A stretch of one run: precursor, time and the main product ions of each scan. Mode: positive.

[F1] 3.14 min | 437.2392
207.0917|9
221.0435|7
241.1579|6
254.8761|8
257.2632|7
271.9242|6
280.9552|6
289.0945|7
297.2403|6
323.3861|6
324.2164|6
366.9153|6
367.8684|6
369.1016|6
376.7488|7
378.3643|7
378.8829|7
402.4879|7
410.8627|8
423.4474|6
432.8181|6
437.2372|100

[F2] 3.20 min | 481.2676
156.1353|15
225.1283|10
250.1198|14
261.0608|11
309.9235|14
320.9943|16
335.8620|16
340.2210|13
342.8712|10
351.8642|13
365.3514|18
368.9108|12
369.8856|11
394.8198|11
404.8538|20
420.3591|12
425.8700|14
427.8507|10
437.0660|12
445.8123|10
457.2189|14
481.2620|100

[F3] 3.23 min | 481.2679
191.0157|7
200.1920|9
207.1232|6
243.1263|9
280.9319|13
296.2497|8
314.8519|8
314.8801|8
329.0548|9
334.8638|5
350.3695|9
365.2562|6
370.8577|7
388.2433|6
391.1999|7
394.8512|8
400.8416|7
406.8290|7
410.8305|10
449.8064|8
470.0019|10
481.2611|100

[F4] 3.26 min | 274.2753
112.1144|38
125.9955|43
131.0005|85
134.9415|39
152.9527|37
170.9840|37
176.9361|96
177.1319|40
180.9482|38
182.9254|35
194.9060|84
198.9294|84
212.9198|58
216.9573|38
217.9409|38
221.8132|51
228.9555|43
229.9407|40
234.9506|100
236.9436|50
239.9519|40
256.2659|38

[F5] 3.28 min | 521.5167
133.0843|75
177.1088|35
180.1839|57
221.1357|58
266.1665|45
267.1864|38
283.1703|37
332.8872|37
353.2462|38
398.7225|36
406.9098|40
416.2428|39
436.3431|34
438.8437|44
442.4803|100
446.8170|38
498.4916|52
498.5504|47
503.3066|59
503.8134|38
507.5037|43
507.9963|47

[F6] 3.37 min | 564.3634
117.0963|66
133.0594|22
133.0853|100
135.0005|32
175.0966|13
185.1133|50
223.1508|38
235.0595|13
239.1511|35
301.2001|27
323.1534|19
407.3343|11
410.8100|38
427.8666|55
440.8116|29
446.8496|29
457.2651|37
458.8444|27
473.3925|70
476.8087|47
507.7980|38
512.0738|36

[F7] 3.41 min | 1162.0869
108.1474|4
115.0327|35
231.1464|4
240.1946|30
241.0708|100
259.0074|16
286.0986|23
432.6972|28
614.4374|4
631.6693|31
919.7933|14
944.0007|16
955.3521|21
957.2404|8
957.9174|13
1001.5750|29
1013.9947|19
1040.6222|33
1046.4884|32
1050.7585|46
1066.4514|27

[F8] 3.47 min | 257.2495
74.0535|39
85.0086|41
106.9604|41
127.0803|43
148.0195|50
158.9250|58
163.9598|44
175.0754|46
189.1043|42
194.9055|44
195.9064|42
200.9238|87
201.1271|46
218.9482|100
231.9273|53
234.9550|40
235.9400|49
236.9485|43
237.1038|42
240.9444|50
252.9646|43
254.9488|40

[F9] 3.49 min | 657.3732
156.0530|24
173.1230|22
235.1144|36
250.0943|34
310.1962|25
380.3435|20
414.4623|35
457.3161|27
462.8494|26
475.7365|37
486.2051|27
487.8819|20
490.3056|34
516.8777|23
524.7673|25
532.7481|21
566.8589|20
588.7549|16
603.5273|27
615.2520|23
625.7903|18
657.3644|100

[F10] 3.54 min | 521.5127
185.0888|68
197.1360|44
310.9215|51
337.0944|54
364.9097|48
368.8621|48
387.8430|48
395.4713|48
415.4344|51
416.8017|44
432.1846|45
437.8180|54
442.1150|39
453.3051|44
455.8580|64
458.8355|43
493.5962|61
498.4843|53
498.5148|45
505.8274|60
507.4853|100
508.4835|52

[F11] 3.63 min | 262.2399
64.0622|28
77.9774|34
97.9889|42
98.9580|38
102.0943|44
120.0788|36
128.9889|27
148.8556|27
150.1372|42
154.9915|39
156.1724|37
174.9677|41
177.9028|40
198.9299|29
200.1983|100
200.9248|31
208.9275|42
218.9371|29
219.9506|48
234.9527|60
236.9448|44
239.9331|46

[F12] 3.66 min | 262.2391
102.0984|20
125.0594|22
136.0749|15
142.9840|17
146.1165|15
152.9357|17
156.1749|14
158.9260|14
161.9997|16
166.9918|20
182.9521|16
185.1187|14
186.0508|15
200.1990|100
200.9214|21
202.9649|23
215.9456|15
218.9371|17
234.9516|33
235.9630|15
236.9417|17
237.9439|16

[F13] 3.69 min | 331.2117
95.0229|51
153.9877|36
156.1002|47
173.1308|33
176.9410|42
198.9274|83
201.9149|28
224.9041|58
227.9569|38
238.8958|47
254.8726|58
269.9105|49
272.2618|46
276.9155|42
292.9009|82
293.1494|33
299.3560|59
304.8908|34
312.2628|36
313.0435|36
313.9204|38
331.2073|100

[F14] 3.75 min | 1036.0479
402.8807|4
573.3318|27
650.7023|32
698.3848|14
730.7566|17
762.6804|20
896.5687|34
906.6738|25
906.7277|25
935.8494|14
943.9882|100
944.9985|19
950.6749|13
951.6564|22
959.5632|23

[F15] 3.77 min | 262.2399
61.9499|13
102.0898|26
112.0447|14
115.9669|15
124.9748|18
138.9894|31
139.9841|13
142.9910|16
152.9503|18
157.0021|14
163.9649|18
166.9814|15
173.1753|13
182.1968|14
190.8781|13
200.2001|100
201.2069|13
205.0129|19
230.9275|13
234.9558|20
236.9569|21
237.9468|14

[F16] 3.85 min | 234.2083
100.9565|42
119.0957|48
124.9816|43
161.9567|64
168.9225|36
168.9742|60
174.9862|47
181.9152|51
186.1840|69
186.2140|55
187.1839|49
190.9415|48
196.9352|34
198.9216|49
200.9215|57
205.9226|33
208.9270|35
214.8743|54
215.9485|33
216.9386|100
218.9342|66

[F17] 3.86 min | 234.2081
96.0845|19
97.9889|19
111.0260|21
117.0683|19
142.9102|20
160.0940|25
170.9577|23
174.8913|19
174.9808|38
176.9173|20
178.9256|26
182.9090|26
186.1850|100
187.1887|62
195.9901|22
197.9356|26
198.9291|56
199.9246|22
200.9369|19
214.9179|24
218.9429|22
231.9472|27

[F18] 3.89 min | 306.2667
102.0907|20
114.0940|16
115.0777|20
124.9904|18
132.1036|18
146.1174|91
156.1727|20
161.9769|20
178.8937|17
182.1936|33
200.1999|30
215.8870|21
216.9433|16
218.9017|18
244.2264|100
246.8869|16
252.9268|23
263.9058|18
269.9400|22
272.9745|20
275.3160|17
303.8951|21

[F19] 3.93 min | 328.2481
89.1190|83
127.9653|55
139.9653|72
155.9263|76
158.0871|78
159.0789|88
216.8906|53
221.2001|64
222.1329|59
226.9551|50
234.9924|69
242.9153|97
244.9344|74
245.1056|69
254.9346|67
261.9160|100
262.9083|74
285.2687|48
286.1091|74
288.9286|78
291.9182|59
314.1144|81

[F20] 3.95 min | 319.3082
95.0521|22
102.0887|29
103.0980|16
132.1044|17
133.0731|16
180.9506|20
183.9596|17
188.9868|17
196.9104|17
198.0028|20
204.1113|17
212.2379|16
213.2388|18
233.8991|20
243.9020|17
244.1319|22
256.2622|100
256.3005|18
259.9177|15
262.8922|19
270.9213|17
301.2898|17

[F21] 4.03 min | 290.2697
102.0967|82
131.0025|46
136.9905|34
137.0161|35
140.1465|46
141.1160|39
158.9206|34
183.0973|41
192.9640|43
195.0389|29
197.9440|39
201.0934|44
216.9521|36
219.0930|32
221.0965|36
224.9341|35
228.2093|39
228.2335|100
229.2260|37
234.9436|37
239.9361|35
245.8753|34

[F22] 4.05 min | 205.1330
97.9928|56
106.9666|66
107.0407|60
113.9645|69
120.9521|88
121.9559|72
122.9310|38
122.9464|46
124.9749|57
130.0777|52
134.9414|39
136.9463|40
136.9743|100
138.9615|40
142.9292|68
163.0799|53
164.9674|53
167.0663|45
174.9852|91
182.9789|45
184.9645|37
192.8728|38

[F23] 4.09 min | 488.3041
135.0584|22
188.0721|25
202.1074|19
237.1164|28
240.9078|21
254.9715|29
277.1410|23
295.1557|25
302.8630|24
314.8907|22
340.9293|24
350.8723|48
360.9319|23
363.2443|29
368.9221|28
385.8525|22
410.8486|25
411.8375|27
428.8629|38
441.3174|23
470.8000|24
488.2985|100

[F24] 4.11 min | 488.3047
102.0526|20
152.1105|20
159.1089|21
200.0851|28
201.0456|23
306.9090|31
342.0356|27
344.8849|27
350.8872|21
352.8721|22
361.8810|32
363.8511|21
368.8984|28
376.8416|23
396.4060|21
397.2499|27
404.8937|24
410.1133|20
419.4868|24
435.8608|20
470.2893|28
488.3010|100

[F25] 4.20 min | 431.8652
74.0621|27
147.0003|33
147.0823|28
199.0371|27
218.8784|28
224.8628|27
291.8921|44
292.8980|38
296.1886|26
299.1329|32
308.9543|39
333.9510|28
350.0904|30
353.7855|49
355.7872|100
357.7856|91
358.7817|32
369.8702|32
370.8094|50
372.8074|95
379.3710|29
380.8368|27

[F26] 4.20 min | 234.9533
95.0580|40
97.9969|53
109.0981|40
110.0975|46
122.9730|39
134.9419|57
141.0424|55
158.9285|42
165.0187|48
167.0279|51
178.9178|37
179.9596|40
180.9160|39
185.0404|55
188.0831|48
195.9068|37
198.9297|83
199.9361|48
202.1272|47
214.9181|41
216.9410|100
231.9263|39

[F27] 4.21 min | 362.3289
132.1031|26
150.0253|26
152.9555|29
178.9311|23
194.9059|27
195.1503|29
195.9569|25
220.9519|30
235.0628|25
256.2611|25
268.9544|23
270.9118|29
272.9387|27
291.1646|26
300.2871|100
300.8829|26
301.2902|29
301.8912|26
303.8642|35
309.8709|26
315.2332|24
362.3323|40

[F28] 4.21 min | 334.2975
132.1000|41
145.0320|44
149.0087|35
163.9805|60
201.1275|64
211.9022|36
215.0844|41
230.2302|37
237.9288|45
239.2837|48
244.8686|45
254.8699|41
255.8711|32
257.8857|47
258.8160|49
258.8944|43
259.0518|60
266.0105|54
270.9805|43
272.2571|100
296.9182|33
299.9073|52

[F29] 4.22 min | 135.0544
92.0493|49
115.9693|100
121.0901|49
132.9632|85

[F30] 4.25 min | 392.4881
149.1423|17
205.1472|19
230.0169|32
231.0139|100
232.0125|28
274.8810|18
276.8819|21
278.8809|25
280.8809|22
283.1466|15
296.9320|17
321.0478|18
321.9475|29
322.9478|16
323.9353|28
324.9369|17
328.3195|15
335.9276|17
352.3755|20
359.8823|17
376.9323|19
390.3653|16

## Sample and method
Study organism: Bryozoan and Tunicates
Acquired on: maXis
Preparation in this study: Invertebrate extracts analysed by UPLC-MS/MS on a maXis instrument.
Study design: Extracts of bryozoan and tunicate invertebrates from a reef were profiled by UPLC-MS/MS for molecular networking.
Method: UPLC-MS/MS, maXis
Material: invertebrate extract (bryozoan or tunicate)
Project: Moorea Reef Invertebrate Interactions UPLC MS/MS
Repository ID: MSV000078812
